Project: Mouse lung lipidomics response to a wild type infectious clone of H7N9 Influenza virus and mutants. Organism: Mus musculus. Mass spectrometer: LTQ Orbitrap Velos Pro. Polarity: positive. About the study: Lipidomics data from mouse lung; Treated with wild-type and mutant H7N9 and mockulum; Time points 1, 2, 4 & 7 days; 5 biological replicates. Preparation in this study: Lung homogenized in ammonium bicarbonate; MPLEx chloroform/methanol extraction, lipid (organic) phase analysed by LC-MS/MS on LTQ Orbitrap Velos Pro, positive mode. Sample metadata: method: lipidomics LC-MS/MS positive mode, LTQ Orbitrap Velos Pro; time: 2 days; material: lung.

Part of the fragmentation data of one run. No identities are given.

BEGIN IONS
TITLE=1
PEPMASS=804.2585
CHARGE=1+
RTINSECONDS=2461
183.9955 91
207.1025 6
223.1374 11
267.0296 14
280.9993 65
297.0846 26
341.0687 19
355.0355 66
371.0864 56
387.3488 9
389.0873 7
418.3789 15
429.1109 77
444.3139 32
445.1206 79
503.1574 100
519.1218 46
605.6802 8
610.5673 5
619.5393 62
631.6675 9
663.6025 12
717.5911 9
740.2911 11
741.2638 60
744.8058 6
785.6792 18
786.6339 35
END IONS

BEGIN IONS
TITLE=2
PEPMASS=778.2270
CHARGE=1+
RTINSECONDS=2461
183.9776 100
281.0545 11
299.0012 5
355.1223 9
356.1162 7
357.0330 6
371.1059 14
372.1461 7
373.0547 13
429.1698 10
430.1697 8
431.0907 12
445.0822 9
446.1938 5
447.2647 8
503.2852 12
504.1874 10
505.1331 24
519.2758 9
520.2487 5
521.1914 15
593.5116 5
637.5515 6
718.5841 12
742.5920 9
743.2627 61
759.7407 10
760.6683 12
END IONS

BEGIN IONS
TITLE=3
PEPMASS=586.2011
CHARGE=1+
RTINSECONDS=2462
237.0784 64
238.0787 38
239.0749 100
240.0759 22
241.0713 19
313.0952 6
END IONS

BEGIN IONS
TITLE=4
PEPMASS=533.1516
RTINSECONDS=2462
163.0597 11
221.0831 7
225.0412 12
237.0780 100
241.0356 6
300.9075 3
311.0968 50
339.0567 5
341.0177 6
347.9162 4
359.0248 6
376.1626 3
474.8690 13
492.8772 4
END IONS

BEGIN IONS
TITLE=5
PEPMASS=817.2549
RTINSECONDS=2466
184.0547 10
198.8425 28
490.5143 10
561.3645 21
599.5031 28
600.5616 23
631.6631 27
632.5602 100
641.6973 15
645.5184 49
647.6240 9
663.5295 13
676.5492 11
687.6136 29
688.4523 66
719.3817 15
729.4329 10
743.4690 9
744.5159 10
753.8296 11
756.7557 17
757.6444 39
758.4611 14
759.4580 12
771.6530 9
798.6948 40
799.6583 63
800.5792 10
END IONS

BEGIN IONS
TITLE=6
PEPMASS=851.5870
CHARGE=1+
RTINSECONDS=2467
324.2408 32
385.2310 21
496.3597 6
566.2790 20
607.4778 100
805.8088 3
806.5476 21
END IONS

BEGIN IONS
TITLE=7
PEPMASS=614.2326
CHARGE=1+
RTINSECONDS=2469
94.0243 4
107.8513 4
119.0879 4
141.9085 4
153.0608 4
172.9454 4
188.9671 5
200.9899 4
221.8274 4
256.2681 4
256.2794 4
260.1531 4
317.3579 5
357.0650 5
401.1053 24
403.9660 4
450.8369 5
457.1671 100
513.2324 13
611.5103 4
END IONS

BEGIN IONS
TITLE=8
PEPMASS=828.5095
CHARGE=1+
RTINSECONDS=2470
221.9584 57
487.3367 6
588.3489 11
607.5294 8
629.5619 13
727.5197 100
728.5818 6
END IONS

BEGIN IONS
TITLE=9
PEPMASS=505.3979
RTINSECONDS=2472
221.1894 6
271.3361 5
281.0562 12
282.1381 16
283.0295 32
289.2620 7
298.0865 5
311.2453 5
321.3959 4
343.1053 14
364.7728 7
401.0046 10
402.1323 5
415.2319 13
416.1410 19
417.1530 24
418.3057 7
421.0744 5
429.2742 6
431.0900 9
442.3111 8
445.4255 23
460.2639 100
463.5361 5
472.7477 6
487.4676 64
488.4314 19
489.2438 29
END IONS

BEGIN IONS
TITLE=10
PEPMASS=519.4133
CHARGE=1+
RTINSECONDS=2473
222.1579 3
281.1031 20
297.2214 4
306.2625 4
307.2586 3
327.1545 4
357.2488 7
387.2733 3
392.1794 7
415.0525 30
416.1733 5
423.5182 3
429.2113 10
438.3337 6
442.6634 3
443.3552 3
445.2526 5
459.4444 3
460.1648 3
461.3605 18
463.3812 5
474.3094 26
475.1428 5
500.5560 66
501.4964 100
502.9303 47
503.8916 4
510.3862 3
END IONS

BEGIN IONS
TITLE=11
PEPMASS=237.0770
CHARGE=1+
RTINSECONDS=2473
116.9678 32
134.9783 4
195.0353 38
223.0629 4
237.0786 100
END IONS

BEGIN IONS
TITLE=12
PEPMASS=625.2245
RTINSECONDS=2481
203.1717 7
221.0871 5
269.1879 8
295.1872 7
313.1674 20
339.2481 74
341.2519 53
356.0874 7
369.3287 5
415.1790 12
416.1017 8
429.0565 43
430.0631 100
437.3446 6
440.3831 5
489.2932 6
490.1745 5
504.1320 14
519.2790 20
520.1119 67
543.4855 7
561.4745 19
562.4929 16
567.4136 5
569.3802 9
606.6066 13
607.4689 17
608.3840 6
END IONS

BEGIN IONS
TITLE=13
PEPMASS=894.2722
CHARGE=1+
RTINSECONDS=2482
206.9543 10
236.9988 68
266.9833 17
281.0129 14
282.9537 29
311.1562 21
340.9819 31
354.9999 100
371.0703 79
385.2037 8
387.1084 7
429.1225 58
445.1059 55
459.1855 9
503.1358 38
519.1799 6
577.1409 8
611.5665 54
612.5599 24
633.6123 42
634.6547 19
651.6606 8
799.0919 14
831.3086 13
834.7300 11
850.5026 6
876.6256 14
877.6661 7
END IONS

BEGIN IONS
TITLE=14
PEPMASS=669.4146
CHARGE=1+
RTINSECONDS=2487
357.1316 5
358.1595 5
399.0209 6
415.1835 8
416.1882 13
431.0931 31
432.0429 71
473.3489 4
474.1773 5
484.5082 15
490.1617 3
503.2452 11
504.2077 29
505.1981 4
521.3889 14
522.2346 11
523.4351 4
562.8105 20
564.0385 100
564.8083 6
571.5116 15
593.4615 5
606.5998 5
611.5205 18
613.3530 30
623.5795 8
624.4994 15
651.2933 26
END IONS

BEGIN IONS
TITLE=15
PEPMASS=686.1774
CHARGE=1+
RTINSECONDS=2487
149.0440 20
167.0547 4
184.0721 6
216.1634 3
221.0840 11
222.0854 4
223.0628 21
225.0418 15
239.0933 5
241.0888 5
266.9962 5
281.0498 21
285.0077 26
287.0094 4
292.7288 3
299.0602 25
341.0157 20
342.0151 13
343.0146 15
355.0679 100
356.0682 5
357.0660 14
359.0258 35
360.0266 10
361.0240 26
429.0870 7
431.0883 9
578.5588 4
END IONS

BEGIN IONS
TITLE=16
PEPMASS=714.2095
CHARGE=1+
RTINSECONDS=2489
154.9067 34
210.9890 26
247.1154 9
265.1643 43
266.2324 8
303.2434 19
304.2685 8
321.2800 10
355.0077 64
371.0724 78
375.2715 50
376.2949 10
393.1973 56
394.2366 14
401.2785 16
419.2625 21
445.0792 13
449.2356 14
450.2124 10
475.2655 15
519.0703 10
577.4708 100
578.5841 35
609.2014 9
615.4586 10
669.4019 12
695.5659 10
696.4673 10
END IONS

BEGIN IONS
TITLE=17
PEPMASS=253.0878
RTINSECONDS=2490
59.0744 39
123.0937 4
147.1160 3
149.0147 4
151.1156 4
157.0060 3
165.0738 3
168.8743 9
175.1158 3
176.9151 4
192.9762 22
194.9479 53
197.0908 11
207.2060 11
210.9606 85
217.1692 29
225.1039 4
235.0920 100
236.1595 6
END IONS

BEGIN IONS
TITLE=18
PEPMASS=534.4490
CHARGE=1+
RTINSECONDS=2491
98.0193 64
125.8972 56
191.8825 64
325.0384 68
341.1685 60
342.7073 60
475.8685 100
END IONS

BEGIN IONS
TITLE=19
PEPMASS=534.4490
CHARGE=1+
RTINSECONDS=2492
237.1035 7
237.9987 4
239.0531 5
281.0100 30
311.1213 6
313.2036 3
341.0081 4
415.1526 3
475.5427 8
477.4648 3
490.4096 4
499.5352 4
502.5965 4
503.2045 33
517.3974 28
519.0571 100
END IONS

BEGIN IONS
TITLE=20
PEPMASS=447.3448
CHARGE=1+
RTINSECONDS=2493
99.0605 11
141.0521 54
148.9209 10
289.0450 100
307.1362 22
END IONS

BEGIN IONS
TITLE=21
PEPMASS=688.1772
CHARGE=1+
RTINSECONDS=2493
149.0448 5
223.0626 32
224.0630 8
225.0563 13
227.0397 4
266.9981 5
267.9945 4
277.7894 4
281.0497 20
282.0498 11
283.0473 17
285.0087 29
286.0087 15
287.0059 17
296.3411 5
299.0607 26
300.0637 12
301.0567 19
341.0136 8
343.0143 6
355.0692 87
356.0695 41
357.0666 100
359.0270 11
360.0295 7
361.0230 11
429.0868 6
431.0881 12
END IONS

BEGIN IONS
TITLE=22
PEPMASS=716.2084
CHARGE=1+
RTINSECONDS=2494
154.9406 18
183.9420 98
265.1655 21
269.0382 17
329.4032 13
355.0638 55
356.0944 51
357.0735 73
371.0784 58
372.0892 24
373.0945 100
374.2175 14
375.2407 12
394.4663 13
395.3117 13
447.1930 23
449.0740 16
521.1812 17
551.1449 14
579.3340 28
618.5450 25
653.3004 18
657.3843 61
658.3658 21
681.8693 12
698.4681 45
699.6370 39
704.3789 21
END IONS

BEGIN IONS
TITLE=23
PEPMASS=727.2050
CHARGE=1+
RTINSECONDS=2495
184.0960 9
475.9412 5
487.2965 6
607.6154 27
611.3461 4
626.3904 5
628.7417 9
629.5728 100
646.7910 4
654.4945 3
663.5872 4
664.3813 3
666.5425 4
667.5260 31
668.5234 19
681.5269 9
682.5073 34
708.6350 5
709.5024 7
END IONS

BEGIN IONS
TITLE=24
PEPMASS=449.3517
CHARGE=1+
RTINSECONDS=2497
85.0573 19
99.0676 19
141.0930 64
142.0543 53
142.9989 18
148.9249 10
149.9697 11
150.9816 6
289.0830 42
290.1521 98
291.1155 100
307.2757 4
308.1443 21
309.1382 29
313.3201 7
391.3077 4
404.3425 4
430.3133 4
431.2935 18
433.1467 4
END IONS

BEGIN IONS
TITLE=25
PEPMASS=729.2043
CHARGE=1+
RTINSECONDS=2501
183.9900 100
185.0462 8
608.7458 5
609.7489 5
630.6274 22
631.6592 18
640.6754 3
666.7451 3
669.5798 11
683.3798 5
695.9653 3
710.7289 6
711.7598 15
END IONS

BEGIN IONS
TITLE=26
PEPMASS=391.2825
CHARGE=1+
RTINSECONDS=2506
71.0862 10
113.0764 31
148.9266 91
166.9830 24
261.0309 16
279.0814 100
373.3045 7
END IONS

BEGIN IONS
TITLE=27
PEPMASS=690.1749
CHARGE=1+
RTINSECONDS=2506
105.9930 5
173.9492 5
184.0723 89
223.0634 17
225.0567 13
281.0488 11
283.0471 18
285.0089 12
286.0085 13
287.0073 22
299.0603 13
301.0570 18
311.9295 6
326.7043 6
355.0684 24
356.0696 29
357.0662 100
358.0652 41
359.0635 39
361.0249 12
366.7601 6
380.9940 6
401.3159 6
401.7287 6
413.7428 6
431.0868 6
526.9377 5
540.6600 7
END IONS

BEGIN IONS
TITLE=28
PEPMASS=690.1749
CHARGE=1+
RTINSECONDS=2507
184.0674 7
267.9920 3
269.0108 4
283.0879 3
355.0646 21
356.0499 23
357.1418 79
358.0437 31
359.0162 37
371.0807 23
372.0986 36
373.1095 100
374.1145 50
375.0500 52
430.1667 3
431.1598 10
432.1782 4
433.1305 5
447.1141 7
448.1089 3
449.1356 9
592.5459 3
671.7366 5
672.5101 7
673.3365 6
END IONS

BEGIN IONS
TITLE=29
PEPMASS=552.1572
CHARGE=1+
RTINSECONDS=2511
237.0536 100
237.8102 4
503.1319 23
534.9154 19
END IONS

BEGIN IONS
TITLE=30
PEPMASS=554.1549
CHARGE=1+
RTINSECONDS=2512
237.0782 100
238.0787 30
239.0748 54
255.2312 3
301.0576 3
END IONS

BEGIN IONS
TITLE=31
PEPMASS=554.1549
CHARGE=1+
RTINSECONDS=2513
237.0472 100
238.0552 39
239.0719 78
491.3838 3
504.4339 4
505.1593 46
509.4053 5
535.6661 3
536.5309 14
537.1721 35
END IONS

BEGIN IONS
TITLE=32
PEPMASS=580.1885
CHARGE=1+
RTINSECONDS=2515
235.2752 9
237.0309 10
266.2022 19
267.3005 20
323.3061 18
373.4078 11
437.4180 13
475.2423 13
477.3486 13
480.7427 11
482.4759 29
490.1526 11
492.3539 11
499.5028 32
503.0604 21
506.0591 19
510.7397 10
516.7329 18
517.4294 41
520.0514 33
522.6410 11
534.4299 15
535.5974 76
544.2382 11
561.4052 40
562.4299 100
563.2762 33
564.1119 23
END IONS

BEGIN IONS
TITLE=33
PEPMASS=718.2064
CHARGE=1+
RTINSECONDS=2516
184.0396 87
185.0735 15
334.2534 18
357.1156 26
359.1215 26
372.1231 19
373.1251 26
374.1170 28
375.1976 22
417.0320 10
533.5918 27
575.6207 30
577.7562 27
581.1350 11
594.4488 13
603.2909 13
613.4709 18
619.7289 12
620.6136 100
639.1240 23
655.5433 21
658.5552 33
670.4277 25
671.6403 18
682.6349 12
699.5316 28
700.6790 52
701.5781 22
END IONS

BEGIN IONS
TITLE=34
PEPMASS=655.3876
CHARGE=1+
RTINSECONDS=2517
195.0378 74
267.1157 15
273.1846 11
371.3777 12
395.4478 13
416.8126 14
465.4916 20
469.4713 17
470.3772 27
483.5314 23
492.5735 15
534.6998 23
535.5958 14
556.7364 12
561.6042 16
566.4055 14
570.2289 30
592.5894 23
595.1888 16
597.3915 16
599.3065 17
610.5347 19
619.6262 13
620.4036 14
637.5417 100
638.4766 35
639.1723 33
644.4919 12
END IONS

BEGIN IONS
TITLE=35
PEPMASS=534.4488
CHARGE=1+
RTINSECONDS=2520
100.1118 33
151.0531 14
165.1289 14
176.0881 16
252.0120 17
305.6801 17
332.8479 17
347.9207 24
410.7114 17
440.2116 17
474.8699 100
475.8715 25
492.8660 19
END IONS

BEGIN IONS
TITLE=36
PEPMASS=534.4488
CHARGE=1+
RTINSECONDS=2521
123.1027 18
125.0491 6
157.0993 6
169.0041 9
237.0601 12
280.2795 10
306.2982 6
339.2279 6
357.2355 10
404.1841 13
414.2528 12
435.3058 8
453.2195 8
458.3356 6
461.4795 17
471.2928 24
474.3716 15
475.1776 20
476.3228 9
479.3033 8
489.4658 49
490.6721 7
498.4811 22
499.3262 6
515.7958 15
516.5975 100
517.3221 29
526.1237 11
END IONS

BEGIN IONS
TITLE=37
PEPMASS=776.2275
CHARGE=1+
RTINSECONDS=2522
184.0284 55
281.0252 28
297.0927 15
340.9995 10
355.0471 34
371.0500 45
387.4142 8
389.2276 8
429.1002 36
445.0492 32
489.3813 5
496.4158 7
503.0416 76
519.1821 15
581.1978 6
591.5533 17
593.5717 13
635.6704 16
677.5640 5
713.7317 6
716.4928 5
717.4344 39
725.2114 6
740.4955 10
741.2041 100
757.6418 13
758.5607 43
759.5775 9
END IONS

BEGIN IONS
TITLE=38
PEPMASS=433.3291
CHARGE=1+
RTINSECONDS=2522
98.9838 100
149.0226 56
186.9941 3
208.9518 12
210.9488 14
END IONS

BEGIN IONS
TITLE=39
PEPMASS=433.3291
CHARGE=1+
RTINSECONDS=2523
99.0707 13
127.0531 55
141.0501 65
148.9767 23
210.9755 3
269.0543 4
275.0643 88
289.0825 100
293.1601 30
307.1819 30
318.9926 4
320.9234 33
322.8985 22
323.9586 3
345.1535 4
388.3159 4
415.4397 18
417.1332 5
END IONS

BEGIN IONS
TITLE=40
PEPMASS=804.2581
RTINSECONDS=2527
184.0158 100
280.9928 12
340.9988 3
355.0527 12
371.0592 13
429.1748 13
444.9553 15
502.4221 3
503.2159 25
519.2534 9
618.5334 4
619.5514 47
667.2317 4
717.4518 4
719.5815 3
741.2122 24
743.5565 3
744.5172 8
785.5934 5
786.6106 12
END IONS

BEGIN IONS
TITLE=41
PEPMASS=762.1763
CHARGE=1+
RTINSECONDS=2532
149.0441 56
167.0552 13
181.1005 5
184.0723 100
185.0765 6
193.7713 5
195.1412 5
221.0826 18
223.0629 29
225.0418 18
239.0947 8
281.0495 26
285.0084 21
299.0602 41
341.0148 10
344.9756 13
355.0689 46
359.0279 11
400.9830 100
408.8596 5
415.0345 30
418.9937 51
423.7733 5
460.9469 16
475.0009 39
489.0533 22
534.9663 23
621.4722 6
END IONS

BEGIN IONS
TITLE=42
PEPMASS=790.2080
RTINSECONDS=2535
281.0048 3
355.0676 7
371.0267 6
415.0505 3
489.1183 15
505.0785 14
563.1897 5
579.0688 22
605.5690 81
711.1096 15
727.1576 100
771.6456 4
772.6510 10
773.6116 5
END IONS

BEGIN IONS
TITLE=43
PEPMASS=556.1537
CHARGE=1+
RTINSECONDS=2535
237.0557 48
238.0503 36
239.0204 100
240.0323 27
241.0227 20
461.1306 5
493.0983 8
507.1068 52
510.5071 4
511.3750 8
523.9344 4
537.5983 5
538.4539 19
539.2854 49
END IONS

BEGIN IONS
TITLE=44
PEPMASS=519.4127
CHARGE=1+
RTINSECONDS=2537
163.1412 19
224.0989 6
280.3017 10
281.0644 20
297.0804 10
305.3172 6
331.3596 10
333.4092 9
351.2994 7
356.1470 6
376.9952 10
383.4214 7
387.2804 10
392.2281 13
393.2191 9
414.9689 100
416.1116 29
425.3387 6
440.3279 8
459.2904 12
460.2016 11
461.3031 6
473.3269 8
474.4054 29
483.4315 8
501.4332 48
502.3715 27
503.2195 30
END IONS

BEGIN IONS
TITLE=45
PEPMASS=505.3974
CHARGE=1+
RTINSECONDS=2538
221.1353 15
223.0566 12
281.0162 56
282.0350 27
283.0407 100
301.1232 7
341.0533 4
343.0863 8
344.0156 3
401.0532 7
402.0703 7
407.4177 4
415.1486 6
416.1927 5
417.0989 39
419.6729 3
431.1601 3
442.3528 5
445.4024 4
447.3403 5
460.3307 39
461.3084 6
463.6574 3
469.3701 5
487.3854 35
488.4351 11
489.1099 22
496.8841 5
END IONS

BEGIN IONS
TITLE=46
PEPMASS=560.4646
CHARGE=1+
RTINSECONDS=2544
129.1682 3
307.2328 4
333.2835 3
341.1639 3
348.2712 3
355.1359 4
367.2780 5
379.2929 4
417.3204 5
429.9754 5
461.3360 100
462.2549 5
484.4791 3
486.3029 4
497.3343 12
500.4208 7
502.3699 13
514.4020 3
515.4296 22
524.4600 9
525.2769 4
542.4366 29
543.5975 19
551.5281 4
END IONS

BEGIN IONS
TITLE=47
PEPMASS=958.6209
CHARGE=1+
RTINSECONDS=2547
253.2065 5
286.9989 15
287.9173 6
296.1996 5
432.1483 4
453.3537 6
472.4669 3
476.5328 4
569.3400 6
651.6443 8
652.6256 20
653.6287 100
684.4269 5
694.7633 3
698.5746 9
772.4583 4
776.6799 4
866.6610 5
876.6088 13
898.6366 17
900.6464 20
901.5101 9
912.9255 5
914.7679 6
926.5444 4
928.5895 10
940.8613 16
941.5962 4
END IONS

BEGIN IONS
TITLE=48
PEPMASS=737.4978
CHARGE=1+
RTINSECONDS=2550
184.0907 5
552.2870 4
595.5857 7
596.5474 100
597.4519 5
620.5984 5
639.5841 4
674.4873 5
679.4547 5
719.5469 15
720.6252 3
END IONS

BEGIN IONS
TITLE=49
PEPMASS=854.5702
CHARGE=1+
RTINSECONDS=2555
184.0237 100
221.9843 14
568.4552 3
588.4554 6
609.6514 8
610.5731 34
633.6465 5
669.6418 8
753.5996 31
767.6080 14
769.6082 17
780.6470 3
794.7172 4
796.6886 3
809.5916 16
836.5300 16
END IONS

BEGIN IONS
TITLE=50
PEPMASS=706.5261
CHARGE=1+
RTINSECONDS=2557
184.0725 100
185.0762 25
186.0769 11
END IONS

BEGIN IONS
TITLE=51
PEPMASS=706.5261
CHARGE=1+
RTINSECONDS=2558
183.9676 100
184.9875 27
185.9674 13
END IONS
